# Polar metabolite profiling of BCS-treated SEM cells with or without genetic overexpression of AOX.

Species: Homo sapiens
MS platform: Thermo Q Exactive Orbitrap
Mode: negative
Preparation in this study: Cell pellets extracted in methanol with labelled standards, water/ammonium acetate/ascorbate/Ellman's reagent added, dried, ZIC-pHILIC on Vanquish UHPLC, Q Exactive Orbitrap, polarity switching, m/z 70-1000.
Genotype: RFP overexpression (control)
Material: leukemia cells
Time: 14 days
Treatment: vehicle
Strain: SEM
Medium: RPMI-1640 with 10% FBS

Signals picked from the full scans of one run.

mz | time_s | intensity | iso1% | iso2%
146.025 | 574 | 1.1e5 | - | -
258.985 | 574 | 1.0e5 | - | -
99.045 | 574 | 1.0e5 | - | -
409.099 | 574 | 9.3e4 | - | -
111.045 | 574 | 8.5e4 | - | -
297.244 | 574 | 8.2e4 | - | -
159.102 | 574 | 7.5e4 | - | -
112.999 | 574 | 7.4e4 | - | -
317.032 | 574 | 7.2e4 | - | -
177.040 | 574 | 7.1e4 | - | -
321.095 | 574 | 7.1e4 | - | -
145.062 | 574 | 7.0e4 | - | -
228.205 | 574 | 6.8e4 | - | -
164.035 | 574 | 6.3e4 | - | -
280.983 | 574 | 6.3e4 | - | -
236.105 | 574 | 6.3e4 | - | -
250.093 | 574 | 6.1e4 | - | -
344.061 | 576 | 4.3e5 | 16 | 7
383.084 | 576 | 7.5e4 | - | -
315.081 | 576 | 8.5e5 | 9 | 6
305.051 | 576 | 3.9e5 | - | -
147.043 | 576 | 2.8e5 | - | -
353.054 | 576 | 1.7e5 | - | -
124.023 | 576 | 1.4e5 | - | -
183.103 | 576 | 1.3e5 | - | -
380.047 | 576 | 1.2e5 | - | -
276.072 | 576 | 1.2e5 | - | -
425.003 | 576 | 1.1e5 | - | -
113.061 | 576 | 9.8e4 | - | -
389.053 | 576 | 8.3e4 | - | -
330.064 | 576 | 8.0e4 | - | -
366.042 | 576 | 7.7e4 | - | -
356.977 | 576 | 6.7e4 | - | -
357.134 | 576 | 6.5e4 | - | -
109.029 | 576 | 6.5e4 | - | -
372.971 | 576 | 6.3e4 | - | -
443.014 | 576 | 6.3e4 | - | -
92.025 | 576 | 6.2e4 | - | -
319.078 | 576 | 6.0e4 | - | -
406.992 | 576 | 6.0e4 | - | -
84.009 | 576 | 5.9e4 | - | -
390.080 | 577 | 2.3e5 | - | -
409.008 | 577 | 1.9e5 | - | -
168.028 | 577 | 7.2e5 | - | -
197.977 | 577 | 1.8e5 | - | -
366.068 | 577 | 1.8e5 | - | -
235.170 | 577 | 1.5e5 | - | -
232.082 | 577 | 1.3e5 | - | -
407.027 | 577 | 1.3e5 | - | -
315.069 | 577 | 1.1e5 | - | -
331.047 | 577 | 1.1e5 | - | -
362.993 | 577 | 1.0e5 | - | -
331.054 | 577 | 9.6e4 | - | -
148.994 | 577 | 9.2e4 | - | -
200.174 | 577 | 8.9e4 | - | -
412.063 | 577 | 8.3e4 | - | -
184.002 | 577 | 8.1e4 | - | -
338.073 | 577 | 7.7e4 | - | -
150.002 | 579 | 1.4e5 | - | -
166.015 | 579 | 1.4e5 | - | -
163.061 | 579 | 1.2e5 | - | -
185.969 | 579 | 1.2e5 | - | -
337.063 | 579 | 8.5e4 | - | -
186.026 | 579 | 7.7e4 | - | -
103.059 | 579 | 7.1e4 | - | -
224.028 | 579 | 6.7e4 | - | -
232.946 | 579 | 6.0e4 | - | -
690.173 | 579 | 5.8e4 | - | -
227.092 | 579 | 5.7e4 | - | -
320.063 | 580 | 1.5e5 | - | -
294.083 | 580 | 9.3e4 | - | -
186.953 | 580 | 9.0e4 | - | -
505.143 | 580 | 8.3e4 | - | -
221.082 | 580 | 8.1e4 | - | -
112.040 | 580 | 6.8e4 | - | -
167.989 | 580 | 6.8e4 | - | -
350.975 | 580 | 6.7e4 | - | -
435.078 | 581 | 5.4e5 | 22 | -
329.112 | 581 | 3.4e5 | 16 | -
350.073 | 581 | 2.4e5 | - | -
115.040 | 582 | 3.8e5 | - | -
534.122 | 582 | 3.2e5 | 28 | -
136.040 | 582 | 2.3e5 | - | -
185.118 | 582 | 1.9e5 | - | -
358.091 | 582 | 1.5e5 | - | -
275.013 | 582 | 1.2e5 | - | -
176.045 | 582 | 1.2e5 | - | -
261.073 | 582 | 1.0e5 | - | -
159.030 | 582 | 5.7e4 | - | -
130.051 | 583 | 5.6e5 | - | -
154.027 | 583 | 3.5e5 | - | -
174.964 | 583 | 1.9e5 | - | -
550.117 | 583 | 1.5e5 | - | -
688.214 | 583 | 7.5e4 | - | -
163.113 | 583 | 6.7e4 | - | -
245.039 | 583 | 5.7e4 | - | -
71.014 | 585 | 3.2e5 | - | -
114.020 | 585 | 2.2e5 | - | -
156.030 | 585 | 1.2e5 | - | -
337.094 | 585 | 8.5e4 | - | -
93.019 | 585 | 6.5e4 | - | -
173.046 | 585 | 6.0e4 | - | -
299.043 | 585 | 5.8e4 | - | -
303.045 | 586 | 6.1e4 | - | -
168.043 | 586 | 1.2e6 | - | -
78.959 | 586 | 8.2e5 | - | -
122.985 | 586 | 4.9e5 | - | -
280.035 | 586 | 4.4e5 | - | -
157.087 | 586 | 3.0e5 | - | -
242.080 | 586 | 2.9e5 | - | -
134.047 | 586 | 2.7e5 | - | -
228.064 | 586 | 1.8e5 | - | -
98.025 | 586 | 1.7e5 | - | -
157.051 | 586 | 1.6e5 | - | -
88.040 | 586 | 1.5e5 | - | -
548.190 | 586 | 1.2e5 | 9 | -
130.014 | 586 | 1.1e5 | - | -
152.035 | 586 | 1.1e5 | - | -
229.959 | 586 | 1.0e5 | - | -
96.009 | 586 | 9.4e4 | - | -
427.125 | 586 | 7.6e4 | - | -
123.993 | 586 | 7.6e4 | - | -
131.083 | 586 | 7.5e4 | - | -
167.035 | 586 | 6.9e4 | - | -
164.035 | 586 | 6.5e4 | - | -
211.097 | 586 | 6.1e4 | - | -
90.971 | 586 | 6.1e4 | - | -
227.129 | 586 | 6.0e4 | - | -
365.125 | 587 | 5.8e4 | - | -
152.012 | 588 | 3.4e5 | - | -
218.035 | 588 | 3.3e5 | - | -
95.962 | 588 | 1.9e5 | - | -
98.967 | 588 | 1.8e5 | - | -
226.048 | 588 | 1.1e5 | - | -
220.032 | 588 | 1.0e5 | - | -
142.051 | 588 | 8.1e4 | - | -
189.052 | 588 | 6.6e4 | - | -
153.092 | 588 | 6.5e4 | - | -
228.205 | 588 | 6.4e4 | - | -
205.035 | 588 | 5.9e4 | - | -
312.085 | 588 | 5.8e4 | - | -
129.056 | 589 | 3.1e5 | - | -
374.086 | 589 | 2.3e5 | - | -
869.193 | 589 | 9.2e4 | - | -
184.038 | 589 | 7.9e4 | - | -
160.062 | 589 | 7.7e4 | - | -
246.063 | 589 | 6.2e4 | - | -
319.079 | 589 | 6.0e4 | - | -
345.058 | 589 | 5.9e4 | - | -
359.043 | 591 | 6.7e5 | - | -
257.981 | 591 | 6.4e5 | - | -
175.017 | 591 | 3.8e5 | - | -
351.057 | 591 | 3.4e5 | - | -
534.123 | 591 | 2.4e5 | - | -
300.049 | 591 | 1.7e5 | 9 | -
197.977 | 591 | 1.7e5 | - | -
259.984 | 591 | 1.4e5 | - | -
358.047 | 591 | 1.3e5 | - | -
193.008 | 591 | 1.0e5 | - | -
392.096 | 591 | 1.0e5 | - | -
307.988 | 591 | 9.9e4 | - | -
365.994 | 591 | 8.7e4 | - | -
334.126 | 591 | 8.2e4 | - | -
308.981 | 591 | 7.9e4 | - | -
187.061 | 591 | 7.8e4 | - | -
122.033 | 591 | 7.6e4 | - | -
242.176 | 591 | 6.8e4 | - | -
168.984 | 591 | 6.8e4 | - | -
125.061 | 591 | 6.6e4 | - | -
688.124 | 592 | 1.1e5 | - | -
686.125 | 592 | 8.0e5 | - | -
251.024 | 592 | 2.2e5 | - | -
308.068 | 592 | 1.4e5 | - | -
291.160 | 592 | 7.8e4 | - | -
97.029 | 592 | 6.9e4 | - | -
155.108 | 592 | 6.9e4 | - | -
156.001 | 592 | 6.0e4 | - | -
689.129 | 593 | 1.4e5 | 37 | -
687.128 | 594 | 2.4e5 | - | -
108.004 | 594 | 1.6e5 | - | -
191.010 | 594 | 9.5e4 | - | -
364.070 | 594 | 7.3e4 | - | -
123.015 | 594 | 7.1e4 | - | -
307.065 | 595 | 1.2e6 | - | -
525.036 | 595 | 2.3e5 | - | -
193.035 | 595 | 1.4e5 | - | -
154.003 | 595 | 1.1e5 | - | -
161.036 | 595 | 1.0e5 | - | -
125.024 | 595 | 8.4e4 | - | -
275.041 | 595 | 6.8e4 | - | -
257.981 | 596 | 2.8e5 | - | -
197.979 | 597 | 1.9e5 | - | -
473.081 | 597 | 1.6e5 | 27 | -
159.066 | 597 | 1.3e5 | - | -
172.010 | 597 | 1.0e5 | - | -
153.990 | 597 | 9.6e4 | - | -
267.072 | 597 | 8.3e4 | - | -
412.064 | 597 | 8.1e4 | - | -
249.061 | 597 | 7.3e4 | - | -
128.007 | 597 | 6.6e4 | - | -
159.103 | 597 | 6.5e4 | - | -
319.040 | 597 | 6.3e4 | - | -
489.075 | 597 | 6.3e4 | - | -
230.986 | 597 | 6.0e4 | - | -
235.061 | 597 | 6.0e4 | - | -
297.883 | 597 | 5.7e4 | - | -
675.073 | 598 | 1.5e5 | - | -
226.083 | 598 | 5.9e4 | - | -
143.108 | 598 | 1.0e6 | - | -
71.014 | 598 | 4.9e5 | - | -
191.010 | 598 | 1.5e5 | - | -
236.037 | 598 | 1.0e5 | - | -
166.040 | 598 | 9.8e4 | - | -
717.067 | 598 | 7.3e4 | - | -
363.034 | 599 | 6.2e5 | 10 | -
476.069 | 599 | 6.4e4 | 40 | -
431.077 | 600 | 4.7e5 | 24 | -
381.045 | 600 | 3.6e5 | 11 | -
112.999 | 600 | 1.0e5 | - | -
426.069 | 600 | 6.8e4 | - | -
174.013 | 600 | 6.2e4 | - | -
305.051 | 601 | 1.2e5 | - | -
393.049 | 601 | 1.2e6 | 15 | 5
364.991 | 601 | 4.7e5 | 23 | 16
175.017 | 601 | 4.2e5 | - | -
374.041 | 601 | 3.0e5 | - | -
475.066 | 601 | 2.9e5 | - | -
392.052 | 601 | 2.5e5 | - | -
138.986 | 601 | 2.4e5 | - | -
376.041 | 601 | 2.2e5 | - | -
550.117 | 601 | 1.7e5 | - | -
175.035 | 601 | 1.5e5 | - | -
568.130 | 601 | 1.1e5 | - | -
350.975 | 601 | 1.0e5 | - | -
566.980 | 601 | 8.6e4 | - | -
413.066 | 601 | 8.6e4 | - | -
276.987 | 601 | 8.6e4 | - | -
197.913 | 601 | 8.3e4 | - | -
190.949 | 601 | 7.9e4 | - | -
260.992 | 601 | 7.5e4 | - | -
113.036 | 601 | 7.4e4 | - | -
139.004 | 601 | 7.2e4 | - | -
146.982 | 601 | 6.6e4 | - | -
197.999 | 601 | 6.0e4 | - | -
164.056 | 603 | 7.3e5 | - | -
584.124 | 603 | 2.3e5 | - | -
127.999 | 603 | 2.2e5 | - | -
211.034 | 603 | 2.0e5 | - | -
382.080 | 603 | 6.9e4 | - | -
566.114 | 604 | 2.0e5 | 20 | -
384.050 | 604 | 4.4e5 | - | -
429.058 | 604 | 3.7e5 | - | -
339.057 | 604 | 1.8e5 | - | -
421.073 | 604 | 1.3e5 | - | -
147.077 | 604 | 9.2e4 | - | -
602.135 | 604 | 9.0e4 | - | -
138.015 | 604 | 8.4e4 | - | -
97.029 | 604 | 6.5e4 | - | -
100.986 | 604 | 6.3e4 | - | -
211.134 | 604 | 6.0e4 | - | -
83.014 | 606 | 8.0e5 | - | -
131.023 | 606 | 1.7e5 | - | -
100.012 | 606 | 1.1e5 | - | -
346.056 | 606 | 1.1e5 | - | -
78.959 | 606 | 9.7e4 | - | -
241.145 | 606 | 9.1e4 | - | -
505.030 | 606 | 8.8e4 | - | -
251.017 | 606 | 7.2e4 | - | -
116.080 | 606 | 6.3e4 | - | -
487.100 | 606 | 5.8e4 | - | -
441.049 | 607 | 2.6e5 | - | -
403.062 | 607 | 1.5e5 | - | -
423.039 | 607 | 4.3e5 | - | -
88.012 | 607 | 2.3e5 | - | -
152.981 | 607 | 2.3e5 | - | -
405.029 | 607 | 2.1e5 | - | -
343.029 | 607 | 1.8e5 | - | -
166.044 | 607 | 1.4e5 | - | -
281.028 | 607 | 1.3e5 | 6 | -
428.027 | 607 | 9.8e4 | - | -
323.029 | 607 | 9.3e4 | - | -
299.039 | 607 | 9.1e4 | - | -
337.041 | 607 | 8.7e4 | - | -
190.950 | 607 | 8.7e4 | - | -
220.147 | 607 | 8.5e4 | - | -
361.039 | 608 | 1.5e5 | - | -
130.023 | 609 | 9.7e5 | - | -
420.071 | 609 | 4.7e5 | - | -
425.003 | 609 | 3.5e5 | - | -
130.998 | 609 | 3.0e5 | - | -
149.034 | 609 | 2.7e5 | - | -
95.980 | 609 | 2.0e5 | - | -
183.971 | 609 | 1.2e5 | - | -
208.046 | 609 | 1.0e5 | - | -
129.023 | 609 | 9.4e4 | - | -
385.052 | 609 | 8.5e4 | - | -
381.543 | 609 | 7.8e4 | - | -
447.992 | 609 | 7.0e4 | - | -
213.002 | 609 | 7.0e4 | - | -
301.018 | 609 | 6.9e4 | - | -
114.056 | 609 | 6.8e4 | - | -
313.044 | 609 | 6.8e4 | - | -
640.031 | 609 | 6.6e4 | - | -
539.001 | 609 | 6.3e4 | - | -
223.134 | 609 | 6.1e4 | - | -
390.036 | 610 | 9.8e5 | - | -
121.029 | 610 | 8.1e5 | - | -
365.054 | 610 | 5.2e5 | 14 | -
347.043 | 610 | 3.8e5 | - | -
443.013 | 610 | 3.7e5 | - | -
257.981 | 610 | 3.4e5 | - | -
217.016 | 610 | 2.5e5 | - | -
520.990 | 610 | 1.9e5 | 19 | -
502.980 | 610 | 1.7e5 | - | -
364.057 | 610 | 1.5e5 | - | -
87.006 | 610 | 1.4e5 | - | -
154.015 | 610 | 1.2e5 | - | -
178.992 | 610 | 1.1e5 | - | -
118.023 | 610 | 1.1e5 | - | -
294.993 | 610 | 1.1e5 | - | -
461.024 | 610 | 1.0e5 | - | -
177.040 | 610 | 9.4e4 | - | -
377.017 | 610 | 9.2e4 | - | -
617.032 | 610 | 8.4e4 | - | -
86.033 | 610 | 8.3e4 | - | -
135.971 | 610 | 7.9e4 | - | -
439.013 | 610 | 7.3e4 | - | -
428.952 | 610 | 7.2e4 | - | -
441.068 | 610 | 7.0e4 | - | -
124.040 | 610 | 7.0e4 | - | -
216.020 | 610 | 6.7e4 | - | -
148.994 | 610 | 6.7e4 | - | -
221.082 | 610 | 6.7e4 | - | -
481.541 | 610 | 6.4e4 | - | -
209.040 | 610 | 6.4e4 | - | -
88.040 | 610 | 6.4e4 | - | -
471.025 | 610 | 6.0e4 | - | -
191.012 | 612 | 1.7e5 | - | -
481.039 | 612 | 1.7e5 | 10 | -
205.160 | 612 | 1.5e5 | - | -
96.977 | 612 | 1.4e5 | - | -
820.087 | 612 | 1.4e5 | - | -
427.959 | 612 | 1.1e5 | - | -
152.035 | 612 | 1.1e5 | - | -
487.020 | 612 | 9.5e4 | - | -
116.983 | 612 | 9.4e4 | - | -
112.999 | 612 | 8.6e4 | - | -
444.016 | 612 | 8.6e4 | - | -
258.038 | 612 | 7.8e4 | - | -
504.008 | 612 | 7.4e4 | - | -
430.062 | 612 | 7.1e4 | - | -
302.534 | 613 | 6.5e5 | 20 | -
361.019 | 613 | 7.9e4 | - | -
628.059 | 613 | 1.5e5 | 12 | -
129.015 | 613 | 1.0e5 | - | -
279.233 | 613 | 9.9e4 | - | -
99.045 | 613 | 8.8e4 | - | -
227.961 | 613 | 6.7e4 | - | -
177.004 | 613 | 6.3e4 | - | -
614.146 | 613 | 6.2e4 | 19 | -
342.076 | 614 | 6.0e4 | - | -
424.042 | 615 | 3.3e5 | - | -
613.143 | 615 | 2.3e5 | - | -
189.052 | 615 | 7.7e4 | - | -
209.019 | 615 | 6.5e4 | - | -
440.999 | 615 | 6.0e4 | - | -
408.031 | 616 | 1.4e5 | - | -
313.004 | 616 | 8.5e4 | - | -
253.050 | 616 | 8.0e4 | - | -
406.031 | 618 | 3.1e5 | - | -
426.041 | 618 | 1.3e5 | - | -
154.981 | 618 | 7.9e4 | - | -
390.981 | 618 | 6.2e4 | - | -
407.028 | 619 | 9.9e5 | - | -
143.071 | 619 | 2.6e5 | - | -
755.080 | 619 | 2.5e5 | 24 | -
257.981 | 619 | 2.0e5 | - | -
377.034 | 619 | 9.8e4 | - | -
102.028 | 619 | 8.8e4 | - | -
155.108 | 619 | 7.5e4 | - | -
247.031 | 619 | 7.5e4 | - | -
167.037 | 619 | 6.3e4 | - | -
105.019 | 621 | 1.1e6 | - | -
164.028 | 621 | 2.0e5 | - | -
197.979 | 621 | 1.8e5 | - | -
421.024 | 621 | 1.4e5 | - | -
365.009 | 621 | 7.1e4 | - | -
142.051 | 621 | 7.0e4 | - | -
174.964 | 621 | 7.0e4 | - | -
423.022 | 622 | 6.0e5 | 14 | -
341.073 | 622 | 5.1e5 | - | -
422.026 | 622 | 1.3e5 | - | -
578.960 | 622 | 1.2e5 | - | -
228.996 | 622 | 3.2e5 | 9 | -
437.019 | 622 | 1.9e5 | - | -
415.037 | 622 | 1.8e5 | - | -
321.046 | 622 | 9.4e4 | - | -
197.913 | 622 | 8.8e4 | - | -
399.042 | 622 | 8.7e4 | - | -
187.061 | 622 | 7.9e4 | - | -
